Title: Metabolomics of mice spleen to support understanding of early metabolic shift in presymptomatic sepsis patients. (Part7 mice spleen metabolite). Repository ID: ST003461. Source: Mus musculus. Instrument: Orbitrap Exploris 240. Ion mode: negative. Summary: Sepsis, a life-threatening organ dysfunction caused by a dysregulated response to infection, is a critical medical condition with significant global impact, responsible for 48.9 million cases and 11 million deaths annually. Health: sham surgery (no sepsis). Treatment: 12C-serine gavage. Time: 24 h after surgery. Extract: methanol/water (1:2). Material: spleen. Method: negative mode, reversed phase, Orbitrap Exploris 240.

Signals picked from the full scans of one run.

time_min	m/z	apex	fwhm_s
4.01	265.015	3.9e4	4
4.01	98.907	3.6e4	7
4.02	286.081	1.1e5	4
4.02	275.044	8.9e4	4
4.02	332.032	7.0e4	4
4.02	399.066	5.5e4	4
4.02	241.083	5.3e4	4
4.02	322.003	5.2e4	4
4.02	444.011	4.9e4	4
4.02	277.041	3.7e4	4
4.03	123.902	1.8e5	4
4.03	284.066	5.1e4	4
4.03	311.974	4.4e4	5
4.04	91.912	9.3e4	120
4.08	161.926	4.0e4	93
4.09	123.902	1.8e5	4
4.11	119.908	8.7e4	7
4.11	101.934	4.8e4	4
4.12	303.914	1.1e5	19
4.12	248.904	1.0e5	119
4.12	145.941	5.6e4	13
4.13	101.941	2.1e5	114
4.13	233.931	1.9e5	120
4.13	123.902	1.7e5	16
4.13	102.934	7.6e4	70
4.13	117.936	4.1e4	120
4.15	143.935	1.7e5	41
4.15	332.969	1.1e5	8
4.15	158.908	8.5e4	16
4.15	292.000	7.4e4	7
4.15	146.931	7.1e4	15
4.15	290.929	6.1e4	8
4.15	292.926	5.5e4	6
4.15	106.944	4.2e4	10
4.15	210.962	3.8e4	6
4.15	550.876	3.7e4	4
4.15	320.864	3.7e4	34
4.16	254.952	1.2e5	8
4.16	256.949	7.4e4	6
4.17	273.015	1.3e5	5
4.17	306.080	1.1e5	5
4.17	222.988	9.7e4	5
4.17	396.076	7.7e4	4
4.17	257.957	6.6e4	5
4.17	429.090	5.6e4	5
4.17	508.184	5.2e4	4
4.17	319.036	5.1e4	5
4.17	423.095	5.0e4	5
4.17	842.272	4.2e4	3
4.17	598.092	3.6e4	4
4.17	478.035	3.6e4	4
4.18	321.015	2.9e5	5
4.18	220.991	2.9e5	5
4.18	852.300	2.1e5	3
4.18	576.283	1.6e5	3
4.18	559.181	1.5e5	4
4.18	377.151	1.4e5	4
4.18	681.971	1.3e5	5
4.18	608.122	1.0e5	4
4.18	377.089	1.0e5	5
4.18	421.948	9.7e4	6
4.18	89.941	9.7e4	5
4.18	363.107	9.3e4	4
4.18	489.199	7.7e4	3
4.18	87.925	7.4e4	7
4.18	519.038	7.3e4	4
4.18	130.087	7.1e4	5
4.18	344.006	7.1e4	4
4.18	317.021	6.9e4	5
4.18	219.983	6.8e4	4
4.18	481.165	6.5e4	4
4.18	274.023	6.4e4	5
4.18	431.954	6.1e4	5
4.18	693.211	5.5e4	3
4.18	217.004	5.4e4	5
4.18	288.996	5.3e4	5
4.18	571.132	5.0e4	3
4.18	213.010	4.9e4	5
4.18	767.211	4.8e4	4
4.18	401.198	4.6e4	3
4.18	937.390	4.5e4	3
4.18	314.094	4.3e4	4
4.18	423.948	4.1e4	6
4.18	722.213	4.0e4	3
4.18	443.193	3.7e4	3
4.18	263.994	3.7e4	6
4.19	404.109	1.6e5	4
4.19	403.087	1.3e5	3
4.19	103.920	1.2e5	6
4.19	255.960	9.1e4	5
4.19	232.028	8.1e4	4
4.19	387.943	7.6e4	5
4.19	523.032	7.6e4	5
4.19	507.037	7.1e4	5
4.19	229.025	6.8e4	5
4.19	314.114	6.6e4	4
4.19	373.076	6.3e4	5
4.19	248.023	6.2e4	5
4.19	333.976	5.5e4	5
4.19	246.056	4.9e4	6
4.19	256.031	4.7e4	4
4.19	230.012	3.9e4	4
4.19	185.015	3.6e4	3
4.20	219.081	1.6e5	3
4.20	266.978	1.3e5	7
4.20	349.868	9.9e4	7
4.20	392.945	8.3e4	8
4.20	317.998	8.1e4	4
4.20	419.082	6.4e4	4
4.20	464.063	6.2e4	5
4.21	342.997	3.0e5	8
4.21	389.003	1.6e5	8
4.21	596.882	1.4e5	8
4.21	235.076	1.3e5	4
4.21	287.987	1.0e5	6
4.21	172.868	7.7e4	7
4.21	307.969	7.4e4	4
4.21	213.918	7.2e4	5
4.21	299.007	5.9e4	6
4.21	538.876	4.1e4	8
4.21	343.946	3.8e4	4
4.22	126.881	1.5e5	7
4.22	511.793	1.2e5	12
4.22	170.871	1.1e5	13
4.22	128.878	7.6e4	7
4.22	187.861	6.0e4	7
4.22	326.830	5.7e4	5
4.22	159.894	4.9e4	62
4.22	203.889	4.7e4	4
4.22	193.877	4.0e4	5
4.23	465.787	9.2e4	4
4.23	362.042	8.1e4	3
4.23	352.013	6.9e4	3
4.23	162.893	6.8e4	12
4.23	226.901	6.0e4	10
4.23	656.715	5.6e4	3
4.23	170.833	5.5e4	3
4.23	153.900	5.0e4	5
4.23	248.887	4.8e4	3
4.23	160.893	4.7e4	12
4.23	143.884	4.0e4	3
4.25	341.984	6.0e4	4
4.25	343.981	4.2e4	3
4.26	234.928	5.6e4	6
4.26	360.062	3.9e4	4
4.27	274.974	2.1e5	3
4.27	264.945	1.5e5	4
4.27	130.051	1.4e5	4
4.27	234.956	1.0e5	3
4.27	380.886	8.0e4	3
4.27	325.959	5.2e4	3
4.27	310.950	5.0e4	3
4.27	88.040	4.4e4	4
4.27	302.943	4.3e4	3
4.28	587.353	1.1e5	3
4.28	279.954	1.0e5	3
4.28	257.914	9.2e4	11
4.28	300.921	4.5e4	5
4.28	266.942	3.9e4	3
4.29	303.914	1.2e5	10
4.29	223.902	1.1e5	11
4.29	248.904	9.1e4	10
4.29	275.919	7.2e4	10
4.29	173.093	5.0e4	4
4.30	217.083	1.2e5	3
4.30	199.899	1.1e5	11
4.30	153.913	9.5e4	10
4.30	252.916	6.4e4	10
4.30	265.890	5.6e4	10
4.30	265.851	4.9e4	9
4.30	117.019	4.7e4	4
4.30	169.907	4.4e4	10
4.30	185.057	4.2e4	3
4.30	156.895	3.8e4	13
4.30	240.872	3.7e4	10
4.31	808.419	9.7e4	2
4.31	220.909	4.9e4	9
4.33	229.874	2.4e5	10
4.33	219.863	1.1e5	10
4.33	209.834	8.9e4	7
4.33	129.867	8.5e4	11
4.33	248.887	6.6e4	6
4.33	148.879	6.5e4	12
4.33	228.846	5.9e4	6
4.33	153.900	5.6e4	6
4.33	189.858	5.6e4	6
4.33	453.786	5.5e4	7
4.33	656.715	5.4e4	5
4.33	283.856	4.5e4	10
4.33	193.877	4.4e4	6
4.34	219.845	1.9e5	9
4.34	155.874	1.8e5	6
4.34	231.871	9.1e4	10
4.34	293.885	8.1e4	10
4.34	213.873	6.9e4	10
4.34	185.845	5.6e4	6
4.34	617.281	4.6e4	3
4.34	275.880	4.6e4	10
4.34	240.855	4.3e4	5
4.34	149.887	4.1e4	6
